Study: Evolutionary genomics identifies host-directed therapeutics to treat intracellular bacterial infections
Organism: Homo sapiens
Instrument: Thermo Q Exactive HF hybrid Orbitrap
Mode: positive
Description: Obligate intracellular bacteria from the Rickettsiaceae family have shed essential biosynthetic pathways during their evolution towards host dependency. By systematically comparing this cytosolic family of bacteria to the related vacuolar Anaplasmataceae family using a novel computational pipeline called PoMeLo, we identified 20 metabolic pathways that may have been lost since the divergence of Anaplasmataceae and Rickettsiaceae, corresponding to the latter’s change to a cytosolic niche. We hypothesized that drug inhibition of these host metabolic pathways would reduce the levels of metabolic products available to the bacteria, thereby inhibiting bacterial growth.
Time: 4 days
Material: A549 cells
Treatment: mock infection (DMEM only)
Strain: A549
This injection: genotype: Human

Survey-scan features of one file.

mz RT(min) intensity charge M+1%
214.0893 1.02 4.1e8 1 11
121.9661 1.02 1.4e7 1 2
140.9617 1.02 1.2e7 - -
87.0040 1.02 3.5e6 - -
181.9882 1.02 5.1e6 - -
97.9687 1.03 2.4e7 1 2
141.9585 1.04 9.2e7 1 3
144.9821 1.05 2.6e8 1 4
182.9851 1.05 1.8e8 1 4
328.9152 1.05 3.8e7 1 10
287.8886 1.05 3.3e7 1 7
113.9637 1.05 1.5e7 - -
207.1590 1.05 1.4e7 1 9
180.9897 1.05 1.1e7 1 5
305.8992 1.05 1.1e7 1 7
359.8184 1.05 7.7e6 1 9
118.0651 1.05 6.7e6 1 7
139.9632 1.05 5.6e6 - -
224.1855 1.05 5.2e6 1 13
326.9199 1.05 4.6e6 - -
285.8934 1.05 4.1e6 - -
100.0757 1.05 3.7e6 - -
149.0597 1.05 3.4e6 - -
140.9957 1.05 3.3e6 - -
405.8239 1.05 3.2e6 1 18
505.7489 1.05 3.2e6 1 20
464.7223 1.05 2.8e6 1 14
110.0200 1.05 1.9e7 - -
186.9809 1.05 9.6e6 1 4
163.1328 1.05 7.4e6 1 9
139.9879 1.05 7.2e6 1 5
154.9902 1.05 5.0e6 - -
113.0596 1.05 3.6e6 - -
97.9688 1.06 1.2e7 - -
111.0202 1.06 2.8e6 - -
190.1259 1.07 5.9e7 1 10
228.1958 1.07 3.7e6 1 14
236.1491 1.07 1.6e7 1 10
219.1226 1.07 1.2e7 1 11
113.0597 1.08 2.1e7 1 7
138.9953 1.08 2.1e7 1 5
171.1491 1.08 3.3e6 1 11
280.1753 1.09 1.1e7 1 12
263.1488 1.09 4.5e6 1 15
145.1335 1.09 3.6e6 - -
100.0757 1.09 2.9e6 - -
142.1226 1.11 3.8e6 1 9
309.2269 1.11 3.1e6 1 21
326.2536 1.11 2.8e6 1 16
251.1852 1.13 7.0e7 1 13
174.1488 1.13 4.3e6 1 10
268.2117 1.13 3.0e6 1 13
341.2798 1.13 3.5e7 1 19
100.0757 1.13 3.0e6 - -
135.1016 1.15 1.5e7 1 6
172.1331 1.16 3.5e6 1 12
179.1277 1.16 1.3e7 1 9
196.1545 1.16 4.7e6 1 11
240.1440 1.16 3.4e6 - -
224.0116 1.17 4.8e6 1 7
112.1123 1.17 4.1e6 - -
198.1852 1.18 6.6e6 - -
112.1121 1.18 4.2e6 - -
237.1695 1.20 5.0e6 1 13
259.0163 1.20 3.3e6 1 16
193.1434 1.21 2.1e7 1 10
210.1699 1.21 6.9e6 1 11
194.1539 1.22 2.9e6 - -
198.0525 1.22 3.0e6 - -
98.5120 1.23 5.7e6 - -
181.0259 1.23 4.1e6 1 6
209.1383 1.24 1.1e7 1 7
97.9688 1.24 5.0e6 - -
186.1124 1.24 4.2e6 1 10
226.1648 1.24 5.8e6 1 10
125.0710 1.25 5.7e6 1 6
110.0200 1.26 1.4e7 - -
112.1121 1.26 4.2e6 - -
217.1183 1.27 3.6e6 1 12
100.0757 1.28 1.8e7 1 6
215.9783 1.29 3.3e6 1 8
141.9586 1.29 1.6e7 - -
291.1987 1.29 3.5e6 1 18
223.1539 1.30 5.1e6 1 10
244.1906 1.31 2.9e7 1 14
226.1800 1.31 1.4e7 1 14
134.0634 1.31 1.0e7 1 9
250.9724 1.31 5.1e6 1 7
134.0634 1.32 1.7e7 1 6
532.8774 1.32 2.9e6 1 17
112.1121 1.33 3.9e6 - -
97.9689 1.33 3.0e6 - -
227.1752 1.35 3.5e6 - -
114.0913 1.35 1.6e8 1 7
323.1422 1.35 4.8e6 1 19
230.1749 1.35 4.7e6 1 13
212.1644 1.35 3.0e6 1 14
189.1484 1.36 8.8e6 1 10
171.1378 1.36 6.6e6 1 13
203.1025 1.36 4.1e6 - -
172.0967 1.36 3.0e6 - -
100.0757 1.37 2.3e7 1 5
209.1383 1.37 6.9e6 - -
133.0760 1.37 5.9e7 1 7
170.1175 1.37 1.1e7 1 8
188.1280 1.37 7.8e6 1 10
335.1269 1.37 2.9e6 - -
195.1226 1.38 2.9e8 1 9
239.1487 1.38 5.0e7 1 11
212.1491 1.38 4.4e7 1 7
256.1753 1.38 4.1e7 1 10
300.2015 1.38 3.4e7 1 14
344.2277 1.38 2.4e7 1 15
388.2538 1.38 1.9e7 1 18
432.2801 1.38 1.4e7 1 19
476.3064 1.38 8.8e6 1 27
283.1749 1.38 7.1e6 1 14
758.5690 1.38 6.5e6 1 45
520.3326 1.38 6.4e6 1 25
786.6000 1.38 4.0e6 1 40
564.3588 1.38 3.2e6 1 26
333.0386 1.38 3.1e6 - -
732.5533 1.39 1.9e7 1 46
760.5845 1.39 1.6e7 1 42
98.5120 1.39 1.1e7 - -
718.5736 1.39 3.4e6 1 51
60.0445 1.39 3.3e6 - -
110.0200 1.39 2.6e7 - -
150.0851 1.39 1.2e7 1 12
706.5378 1.39 7.2e6 1 39
100.0757 1.39 6.8e6 - -
154.9902 1.39 4.1e6 - -
141.9586 1.40 2.1e7 - -
98.5120 1.40 9.2e6 - -
113.9636 1.40 3.8e6 - -
89.0709 1.40 2.9e6 - -
151.0964 1.41 7.0e7 1 6
168.1230 1.41 3.0e7 1 6
102.1277 1.41 4.8e6 1 8
89.0597 1.41 4.7e6 - -
123.0551 1.42 1.6e9 1 7
79.0212 1.42 3.8e7 - -
124.0524 1.42 1.2e7 1 9
102.0913 1.42 3.8e6 - -
305.8992 1.42 3.2e6 1 10
328.9151 1.42 2.0e7 1 9
287.8886 1.42 9.5e6 1 7
196.1695 1.44 4.0e7 1 13
112.1121 1.44 7.3e6 - -
74.0964 1.44 3.7e6 - -
144.9821 1.45 1.6e7 - -
146.9803 1.45 7.1e6 1 6
227.1752 1.45 6.0e6 1 13
112.1121 1.47 6.5e6 - -
74.0964 1.47 3.5e6 - -
130.1589 1.49 7.9e8 - -
130.1589 1.53 1.4e9 - -
130.1314 1.55 3.7e6 - -
130.1851 1.56 3.4e6 - -
130.1494 1.57 3.2e6 - -
130.1655 1.57 8.7e6 - -
139.0502 1.57 5.1e6 1 7
121.0397 1.57 3.6e6 - -
130.1589 1.61 1.2e9 - -
123.0553 1.61 4.0e7 - -
130.1589 1.67 1.5e9 1 7
195.1226 1.72 9.4e6 1 9
322.3062 1.72 9.0e6 - -
131.1565 1.72 7.5e6 - -
130.1589 1.72 1.9e9 1 9
130.1635 1.75 1.2e7 - -
130.1679 1.75 3.9e6 - -
130.1303 1.76 4.3e6 - -
123.0553 1.79 2.3e7 - -
130.1589 1.80 1.6e9 - -
199.9752 1.80 1.3e7 - -
241.0017 1.80 2.9e6 - -
74.0964 1.80 2.8e6 - -
298.0967 1.88 4.7e7 1 11
180.1018 1.88 6.4e6 - -
100.0757 1.89 3.0e6 - -
112.1121 1.89 5.1e6 - -
182.1903 1.90 3.4e6 - -
141.9586 1.93 2.9e6 - -
118.0651 1.95 3.2e6 - -
141.9586 1.95 2.9e6 - -
168.0655 1.98 8.4e6 1 9
130.1590 2.01 1.4e7 - -
102.1277 2.01 3.2e6 - -
118.0651 2.01 3.1e6 - -
118.0651 2.07 3.3e6 - -
102.1277 2.09 3.2e6 - -
118.0651 2.14 3.5e6 - -
102.1277 2.15 3.1e6 - -
118.0651 2.18 3.3e6 - -
130.1590 2.19 1.4e7 - -
112.1121 2.19 5.2e6 - -
102.1277 2.21 3.1e6 - -
100.0756 2.26 3.0e6 - -
118.0651 2.27 3.4e6 - -
144.9821 2.28 5.9e6 - -
233.0953 2.29 4.0e7 1 10
112.1120 2.29 4.6e6 - -
112.1121 2.32 4.5e6 - -
100.0757 2.35 2.9e6 - -
112.1121 2.36 5.5e6 - -
130.1590 2.37 7.9e6 - -
102.0550 2.37 7.6e6 1 6
142.1339 2.37 3.2e6 1 9
112.1121 2.40 6.0e6 - -
74.0964 2.40 2.8e6 - -
102.1277 2.45 3.2e6 - -
118.0651 2.47 3.3e6 - -
130.1590 2.49 1.4e7 - -
112.1121 2.49 8.0e6 1 7
164.0739 2.56 1.2e7 1 6
102.1277 2.56 3.3e6 - -
61.0398 2.56 7.1e6 - -
118.0651 2.56 3.2e6 - -
146.1175 2.58 7.1e6 - -
130.1590 2.58 1.8e7 - -
61.0398 2.61 1.3e7 1 2
298.0967 2.64 5.2e6 1 12
146.1175 2.66 1.8e7 1 8
118.0651 2.70 3.6e6 - -
61.0398 2.75 1.6e7 1 1
102.1277 2.75 3.5e6 - -
61.0398 2.76 1.4e7 - -
185.0968 2.81 3.1e6 - -
100.0757 2.81 3.0e6 - -
176.0739 2.82 1.3e8 1 8
61.0398 2.83 1.6e7 - -
118.0651 2.90 3.5e6 - -
132.1019 2.92 5.1e6 1 7
102.1277 2.97 2.7e7 1 0
118.0651 3.01 3.3e6 - -
112.1121 3.05 3.5e6 - -
112.1121 3.08 3.7e6 - -
100.0757 3.09 2.9e6 - -
112.1121 3.14 3.9e6 - -
118.0651 3.14 3.3e6 - -
102.1277 3.17 6.7e6 - -
112.1121 3.17 3.9e6 - -
102.1277 3.21 6.1e6 - -
118.0651 3.25 3.1e6 - -
112.1121 3.26 3.8e6 - -
112.1121 3.29 4.3e6 - -
74.0964 3.30 2.8e6 - -
220.1178 3.33 5.3e7 1 10
112.1121 3.33 4.2e6 - -
100.0757 3.33 2.9e6 - -
118.0651 3.35 3.4e6 - -
102.1277 3.37 6.2e6 - -
100.0757 3.37 2.9e6 - -
118.0651 3.38 3.2e6 - -
118.0651 3.41 3.3e6 - -
100.0757 3.44 2.9e6 - -
118.0651 3.46 3.2e6 - -
112.1121 3.47 3.9e6 - -
102.1277 3.48 9.5e6 1 7
139.0502 3.48 6.2e6 1 7
237.1232 3.49 6.7e6 1 13
118.0651 3.53 3.4e6 - -
118.0651 3.58 3.1e6 - -
102.1277 3.58 4.5e6 - -
112.1121 3.62 4.2e6 - -
118.1226 3.69 1.2e7 - -
118.0651 3.69 3.5e6 - -
112.1121 3.70 3.9e6 - -
118.0651 3.72 3.8e6 - -
233.0589 3.77 2.8e7 1 9
112.1121 3.77 4.1e6 - -
118.0651 3.80 3.1e6 - -
118.0651 3.85 3.1e6 - -
196.0968 3.90 5.5e6 - -
112.1121 3.90 4.3e6 - -
102.1277 3.91 3.1e6 - -
176.0375 3.96 2.3e7 1 6
112.1121 3.96 4.2e6 - -
100.0757 3.96 2.8e6 - -
118.0651 3.98 3.2e6 - -
118.1226 3.98 3.0e6 - -
118.0651 4.01 2.9e6 - -
112.1121 4.03 4.4e6 - -
118.0651 4.05 3.2e6 - -
130.0863 4.07 2.1e7 1 6
205.0641 4.09 7.4e6 1 9
118.0651 4.12 3.9e6 - -
217.1546 4.13 6.1e6 - -
112.1121 4.13 4.2e6 - -
102.1277 4.14 3.0e6 - -
74.0964 4.14 2.9e6 - -
102.1277 4.17 3.2e6 - -
118.0651 4.20 4.0e6 - -
102.1277 4.21 3.3e6 - -
112.1121 4.22 4.6e6 - -
74.0964 4.23 3.8e6 - -
74.0964 4.28 1.0e7 - -
118.0651 4.31 3.7e6 - -
118.0651 4.33 3.5e6 - -
74.0964 4.35 4.4e7 - -
102.1277 4.36 3.5e6 - -
118.0651 4.37 3.4e6 - -
74.0964 4.38 7.4e7 - -
112.1121 4.41 4.9e6 - -
74.0964 4.42 7.3e7 - -
102.1278 4.42 3.7e6 - -
136.0618 4.45 4.1e6 - -
100.0757 4.45 2.9e6 - -
112.1121 4.46 5.2e6 - -
102.1277 4.46 4.0e6 - -
118.0651 4.46 3.8e6 - -
203.1390 4.50 2.2e7 1 10
112.1121 4.51 4.9e6 - -
118.0651 4.53 4.1e6 - -
300.1916 4.54 4.2e6 1 14
74.0964 4.55 8.0e7 1 5
112.1121 4.55 5.3e6 - -
118.0651 4.55 3.9e6 - -
74.0964 4.58 8.4e7 - -
112.1121 4.58 5.1e6 - -
102.1277 4.59 3.9e6 - -
74.0964 4.60 7.3e7 1 5
74.0964 4.64 8.2e7 1 0
102.1277 4.64 4.5e6 - -
136.0617 4.66 4.9e6 1 6
100.1120 4.67 2.9e6 - -
137.0457 4.68 2.4e7 - -
118.0651 4.69 4.6e6 - -
100.1120 4.71 8.9e6 - -
137.0457 4.71 1.0e8 - -
100.1120 4.73 1.1e7 - -
118.0651 4.74 4.2e6 - -
137.0457 4.74 1.3e8 1 5
112.1120 4.75 6.1e6 - -
159.0277 4.75 3.0e6 1 7
102.1277 4.76 4.8e6 - -
118.0651 4.79 4.6e6 - -
118.1226 4.80 1.7e7 - -
102.1277 4.80 5.3e6 - -
136.0618 4.82 4.5e6 - -
114.0662 4.88 5.9e7 1 4
703.5746 4.88 8.8e6 1 43
112.1121 4.89 6.8e6 1 8
117.0850 4.91 3.0e7 1 4
134.0812 4.91 7.9e6 - -
250.1046 4.91 3.8e6 1 10
104.0706 4.94 1.0e7 1 5
137.0457 4.95 1.8e8 - -
189.1233 4.95 1.2e7 1 9
273.0841 4.95 3.6e6 1 12
136.0618 4.95 5.7e6 1 5
138.0491 4.97 9.8e6 - -
404.1424 4.98 1.3e7 1 19
268.1039 4.99 1.1e8 1 11
167.0927 4.99 5.1e6 1 9
118.0651 4.99 4.7e6 - -
74.0965 4.99 4.2e6 - -
102.1277 5.00 6.0e6 - -
86.0964 5.00 3.2e6 - -
100.1121 5.04 9.0e6 - -
86.0965 5.04 3.3e6 - -
114.0662 5.04 3.0e6 - -
118.0651 5.07 4.7e6 - -
102.1278 5.08 6.4e6 - -
86.0964 5.08 3.2e6 1 10
113.1635 5.09 7.0e6 - -
104.1069 5.13 1.3e9 - -
104.1118 5.16 1.2e7 - -
104.1001 5.16 5.7e6 - -
104.1258 5.17 6.7e6 - -
113.1635 5.18 1.5e7 1 5
106.1113 5.18 4.3e6 - -
105.1041 5.19 6.8e6 - -
104.1069 5.20 1.9e9 1 6
118.0651 5.21 4.9e6 - -
302.1960 5.24 7.5e6 1 13
703.5745 5.25 1.1e7 1 42
494.3239 5.25 6.7e6 1 22
524.3711 5.25 4.8e6 1 31
104.1121 5.26 7.1e6 - -
90.0550 5.27 8.3e6 1 4
105.1105 5.28 2.6e7 - -
529.3991 5.29 9.3e6 1 28
90.0550 5.29 7.9e6 - -
522.3553 5.30 5.4e6 1 27
246.1699 5.30 1.8e7 1 13
102.1277 5.31 3.5e6 1 7
159.1127 5.34 3.9e6 - -
496.3395 5.35 2.7e7 1 27
233.1494 5.36 1.0e7 1 10
118.0651 5.37 4.3e6 - -
74.0964 5.41 4.6e6 - -
191.0483 5.42 4.0e7 1 6
482.3602 5.42 8.2e6 1 29
102.1277 5.43 3.2e6 - -
85.1322 5.46 1.0e7 - -
202.1800 5.46 1.9e7 1 11
118.0651 5.50 4.4e6 - -
85.1322 5.50 5.5e7 1 2
